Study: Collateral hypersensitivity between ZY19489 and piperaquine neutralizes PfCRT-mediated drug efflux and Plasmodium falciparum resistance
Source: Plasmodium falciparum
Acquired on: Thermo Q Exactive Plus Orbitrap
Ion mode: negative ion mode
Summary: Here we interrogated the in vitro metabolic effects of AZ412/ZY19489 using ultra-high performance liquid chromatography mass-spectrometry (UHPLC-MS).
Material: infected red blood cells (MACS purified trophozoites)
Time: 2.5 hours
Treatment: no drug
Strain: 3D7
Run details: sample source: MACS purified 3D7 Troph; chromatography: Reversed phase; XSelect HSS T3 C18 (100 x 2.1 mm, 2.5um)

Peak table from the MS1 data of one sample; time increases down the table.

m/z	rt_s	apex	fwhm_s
267.172	1112	7.5e4	14
314.162	1112	7.1e4	9
287.162	1112	6.4e4	5
536.372	1112	2.0e5	7
293.188	1112	1.4e5	5
251.177	1112	1.4e5	6
386.179	1112	1.1e5	7
385.183	1112	1.1e5	7
429.335	1112	5.5e4	9
345.196	1113	1.7e5	6
350.181	1113	5.9e4	5
388.197	1113	5.6e4	5
282.949	1114	2.1e5	4
262.182	1114	1.3e5	6
421.309	1114	9.7e4	5
509.325	1115	1.9e5	5
296.224	1115	6.7e4	6
636.498	1115	6.1e4	12
475.281	1116	5.0e5	5
333.155	1116	3.3e5	5
454.283	1116	2.7e5	5
298.168	1116	2.5e5	6
438.288	1116	1.4e5	4
352.178	1116	1.3e5	6
296.152	1116	1.0e5	11
417.224	1116	7.2e4	6
440.303	1116	6.9e4	5
456.298	1117	1.7e5	5
332.159	1117	1.4e5	5
334.174	1117	2.7e5	6
491.351	1117	2.3e5	5
595.398	1117	1.2e5	5
406.244	1117	1.1e5	7
405.247	1117	5.6e4	6
335.170	1118	4.9e5	6
266.141	1118	3.5e5	6
528.356	1118	3.4e5	4
326.215	1118	2.2e5	6
470.325	1118	2.1e5	5
334.186	1118	1.9e5	11
527.372	1118	1.1e5	6
333.190	1118	1.1e5	10
369.226	1118	9.2e4	6
526.340	1118	9.0e4	4
610.409	1118	6.3e4	5
270.208	1118	2.7e5	9
351.266	1118	1.6e5	10
349.197	1118	1.3e5	6
542.382	1118	1.2e5	5
256.193	1118	9.8e4	15
432.220	1118	8.5e4	6
547.338	1118	7.1e4	5
541.387	1118	6.8e4	6
431.224	1118	6.4e4	7
534.309	1119	1.7e5	5
361.199	1119	1.6e5	6
343.133	1119	1.6e5	6
606.367	1119	1.4e5	4
368.318	1119	1.4e5	6
430.155	1119	7.6e4	6
403.232	1120	4.6e5	6
567.403	1120	7.0e4	5
428.314	1120	2.7e5	14
425.340	1120	2.3e5	7
374.218	1120	1.6e5	7
526.388	1120	1.1e5	10
373.221	1120	9.5e4	6
415.356	1120	7.8e4	12
402.235	1120	6.2e4	6
294.245	1121	9.4e4	7
457.403	1121	9.2e4	16
313.251	1121	6.8e4	13
470.398	1121	6.5e4	10
367.298	1122	5.5e5	7
250.182	1122	1.4e5	11
354.194	1122	8.1e4	35
495.309	1122	6.0e4	11
373.272	1122	1.3e5	15
364.197	1122	6.7e4	5
374.182	1122	6.0e4	5
285.183	1123	1.1e5	7
342.194	1124	1.9e5	11
337.287	1124	1.8e5	7
469.366	1124	1.7e5	17
332.166	1124	9.2e4	17
409.345	1124	7.1e4	11
347.205	1125	1.0e5	7
509.361	1125	2.8e5	6
348.202	1125	2.3e5	7
319.217	1125	1.3e5	7
510.393	1125	7.9e4	13
318.185	1126	1.7e5	7
328.178	1126	1.2e5	31
396.219	1126	1.0e5	5
395.223	1126	7.5e4	5
252.198	1127	2.7e5	6
267.209	1127	1.4e5	6
362.199	1127	1.2e5	7
347.212	1127	8.5e4	8
369.314	1127	7.1e4	9
479.351	1127	6.3e4	6
284.151	1127	2.7e5	6
250.146	1127	1.3e5	18
355.298	1127	6.8e4	28
299.199	1128	1.6e5	8
269.140	1128	9.2e4	5
294.209	1129	2.1e5	6
330.194	1129	9.8e4	41
327.267	1129	9.6e4	7
356.229	1129	5.6e4	27
264.161	1130	1.7e5	8
522.357	1130	1.1e5	9
305.188	1130	7.3e4	13
331.225	1130	7.0e4	28
333.202	1130	6.9e4	18
362.220	1130	5.5e4	12
353.050	1130	1.1e5	5
291.173	1131	1.9e5	5
411.240	1131	1.9e5	5
331.180	1131	1.2e5	5
354.303	1131	9.0e4	9
336.183	1131	7.5e4	12
389.289	1131	6.2e4	14
353.319	1131	1.1e5	7
448.328	1131	5.7e4	4
378.191	1131	5.7e4	11
392.177	1131	5.6e4	8
282.149	1132	2.9e5	6
358.206	1132	1.1e5	10
273.191	1132	6.8e4	43
434.312	1132	6.1e4	11
329.282	1132	5.4e4	6
292.178	1133	4.1e5	6
473.325	1133	2.9e5	6
536.372	1133	1.6e5	6
360.183	1133	1.1e5	6
937.245	1133	7.9e4	7
329.192	1133	7.5e4	6
294.220	1133	5.7e4	4
252.161	1133	3.1e5	14
470.325	1133	7.1e4	5
329.171	1133	6.6e4	5
359.187	1133	6.5e4	6
322.165	1134	3.4e5	5
523.377	1134	1.6e5	6
503.312	1134	1.1e5	4
484.341	1134	1.1e5	5
373.182	1134	6.9e4	5
373.142	1134	6.5e4	5
489.296	1134	6.1e4	5
594.451	1134	5.5e4	4
467.314	1134	3.8e5	5
537.356	1134	3.2e5	6
357.277	1134	1.5e5	7
521.361	1134	1.5e5	5
539.372	1134	1.4e5	7
543.367	1134	1.3e5	6
344.194	1134	1.3e5	6
438.108	1134	1.2e5	5
553.388	1134	1.1e5	5
280.157	1134	1.0e5	18
336.150	1134	9.6e4	5
374.178	1134	9.5e4	5
338.271	1134	9.4e4	8
550.388	1134	8.2e4	5
464.315	1134	6.9e4	4
328.251	1134	6.7e4	11
418.186	1134	5.8e4	5
366.194	1134	5.7e4	23
268.229	1134	5.6e4	6
580.472	1135	5.3e5	5
385.309	1135	4.5e5	7
266.213	1135	4.5e5	5
300.183	1135	4.3e5	23
375.280	1135	4.2e5	7
325.215	1135	2.8e5	17
469.330	1135	1.7e5	6
359.171	1135	1.2e5	5
310.167	1135	1.2e5	21
430.205	1135	9.9e4	6
494.314	1135	8.3e4	4
483.346	1135	8.0e4	6
360.202	1135	7.7e4	7
593.383	1135	7.5e4	6
538.388	1135	7.4e4	8
341.986	1135	7.1e4	5
427.356	1135	6.9e4	16
386.219	1135	6.7e4	14
493.366	1135	5.8e4	12
554.382	1135	5.6e4	7
557.383	1135	5.4e4	4
341.210	1136	2.9e5	7
395.293	1136	2.6e5	7
350.235	1136	2.2e5	5
519.346	1136	1.6e5	4
360.294	1136	1.5e5	12
344.209	1136	9.3e4	59
429.209	1136	8.1e4	8
551.372	1136	7.8e4	6
416.228	1136	6.9e4	11
636.498	1136	6.8e4	5
404.301	1136	6.3e4	7
312.230	1136	5.5e4	6
401.216	1136	4.1e5	6
566.456	1136	1.5e5	7
498.357	1136	8.3e4	5
451.320	1136	7.3e4	8
388.272	1137	2.3e5	5
420.277	1137	1.6e5	5
289.167	1137	1.3e5	25
277.193	1137	1.0e5	12
935.229	1137	9.4e4	7
314.154	1137	8.3e4	5
540.403	1137	7.7e4	8
346.242	1137	7.4e4	6
505.330	1137	6.0e4	6
271.156	1137	5.9e4	17
257.188	1137	3.5e5	6
293.165	1137	1.4e5	6
390.249	1137	1.3e5	8
354.266	1137	8.2e4	7
422.293	1137	7.3e4	6
411.324	1137	6.5e4	8
387.251	1137	6.5e4	38
389.253	1137	6.0e4	6
423.288	1137	5.4e4	10
318.906	1138	2.8e5	5
316.909	1138	2.1e5	5
320.903	1138	1.4e5	5
383.293	1138	1.3e5	5
477.178	1138	8.3e4	8
372.277	1138	8.1e4	9
352.251	1138	7.7e4	6
260.046	1138	7.5e4	58
346.181	1138	6.5e4	5
305.174	1138	6.1e4	4
382.261	1138	5.6e4	7
451.356	1138	5.3e5	6
301.214	1138	4.6e5	6
370.225	1138	4.2e5	6
370.261	1138	3.4e5	6
483.418	1138	1.1e5	5
452.304	1138	9.1e4	4
533.434	1138	8.0e4	4
277.170	1138	7.8e4	5
535.450	1138	7.5e4	4
406.244	1138	7.2e4	13
467.111	1138	5.4e4	6
453.372	1139	3.6e5	8
429.299	1139	1.8e5	6
393.350	1139	1.8e5	8
441.335	1139	1.2e5	6
437.340	1139	5.5e4	25
426.343	1139	5.5e4	10
382.309	1140	5.5e4	6
424.309	1140	1.7e5	6
303.194	1140	1.4e5	14
470.398	1140	6.7e4	8
292.204	1140	5.6e4	5
299.151	1140	5.5e4	5
255.172	1141	1.4e5	8
461.184	1141	1.4e5	8
387.324	1141	1.1e5	8
309.172	1141	6.5e4	5
353.319	1141	1.2e5	6
318.185	1142	3.0e5	6
307.043	1142	6.9e4	30
388.246	1142	6.3e4	11
293.188	1143	2.1e5	7
484.377	1143	1.0e5	7
386.329	1143	9.5e4	6
305.050	1143	8.5e4	41
413.340	1143	8.2e4	9
565.424	1143	7.9e4	4
269.140	1143	7.2e4	8
393.241	1143	5.8e4	34
357.241	1143	4.9e5	26
388.234	1143	4.0e5	6
387.237	1143	1.9e5	6
281.188	1143	1.6e5	26
469.366	1143	1.3e5	8
345.277	1143	7.3e4	19
254.213	1143	7.2e4	6
310.276	1143	6.6e4	8
321.214	1143	5.4e4	5
262.146	1144	1.1e5	6
315.183	1144	6.6e4	6
384.196	1144	6.1e4	8
283.156	1144	5.7e4	6
309.183	1144	8.7e4	6
388.197	1144	6.5e4	6
414.299	1144	6.4e4	15
340.287	1145	9.0e4	9
327.230	1146	3.4e5	9
251.214	1146	2.5e5	5
376.235	1146	1.3e5	6
304.214	1146	1.1e5	6
335.170	1146	7.7e4	12
352.191	1146	7.0e4	6
297.148	1146	5.9e4	4
445.189	1146	5.5e5	5
366.303	1146	3.9e5	5
255.209	1146	2.6e5	13
291.186	1146	2.0e5	14
308.261	1146	2.0e5	5
304.170	1146	1.4e5	10
271.204	1146	1.2e5	19
267.172	1146	1.1e5	9
293.183	1146	6.5e4	13
361.228	1146	6.4e4	18
495.382	1146	6.2e4	7
369.249	1146	5.7e4	33
526.424	1146	5.5e4	5
397.309	1147	2.6e5	8
324.180	1147	2.3e5	5
270.208	1147	2.1e5	23
525.393	1147	1.3e5	6
511.377	1147	1.3e5	6
487.257	1147	9.8e4	6
267.209	1147	8.2e4	16
483.346	1147	8.1e4	7
376.194	1147	5.6e4	3
262.182	1147	1.7e5	23
278.154	1147	1.7e5	5
338.166	1147	1.4e5	5
542.419	1147	1.0e5	6
362.231	1147	7.4e4	6
440.124	1147	5.6e4	5
338.271	1148	3.9e5	6
469.330	1148	2.7e5	6
415.356	1148	1.5e5	6
541.388	1148	8.8e4	5
524.408	1148	8.2e4	5
498.393	1148	7.4e4	6
280.151	1148	5.9e4	4
497.398	1148	5.4e4	30
347.205	1148	4.5e5	7
471.262	1148	1.9e5	5
308.188	1148	1.7e5	26
490.265	1148	6.4e4	5
297.172	1148	5.8e4	18
553.388	1149	4.6e5	3
250.218	1149	1.7e5	5
537.356	1149	1.3e5	6
935.228	1149	1.1e5	6
539.372	1149	7.8e4	9
400.235	1149	7.0e4	12
357.314	1149	6.7e4	15
416.228	1150	5.5e5	6
372.221	1150	4.5e5	5
415.232	1150	2.7e5	5
346.180	1150	1.8e5	5
406.192	1150	1.6e5	5
392.207	1150	1.6e5	5
621.414	1150	1.5e5	4
371.225	1150	1.1e5	4
397.236	1150	5.8e4	35
341.319	1150	1.7e5	24
317.201	1150	1.0e5	8
566.419	1150	7.1e4	8
420.223	1150	6.8e4	6
610.446	1150	6.3e4	5
434.312	1151	1.2e5	6
305.201	1151	7.0e4	5
479.387	1151	5.4e4	6
356.282	1151	9.1e4	6
367.225	1151	7.2e4	45
269.224	1151	6.3e4	5
433.315	1151	5.7e4	4
294.172	1152	5.1e5	8
313.167	1152	1.0e5	5
362.256	1152	9.9e4	7
283.240	1152	8.3e4	16
319.217	1153	4.2e5	6
365.246	1153	3.0e5	7
411.240	1153	2.3e5	5
389.246	1153	1.1e5	7
611.236	1153	8.2e4	9
352.178	1153	5.6e4	5
327.266	1153	5.4e4	6
373.313	1153	2.6e5	5
346.261	1153	2.5e5	6
408.280	1153	1.6e5	5
418.317	1153	1.5e5	5
394.295	1153	1.3e5	5
526.460	1153	1.1e5	8
372.313	1153	5.6e4	4
395.329	1154	2.3e5	5
417.320	1154	8.8e4	5
325.203	1154	5.5e4	5
332.245	1154	2.8e5	5
281.177	1154	2.4e5	7
309.256	1154	1.9e5	5
541.460	1154	8.2e4	4
295.156	1154	6.8e4	8
350.175	1154	6.4e4	5
267.161	1154	6.2e4	14
416.323	1154	5.5e4	7
296.224	1154	5.5e4	29
371.264	1154	5.4e4	5
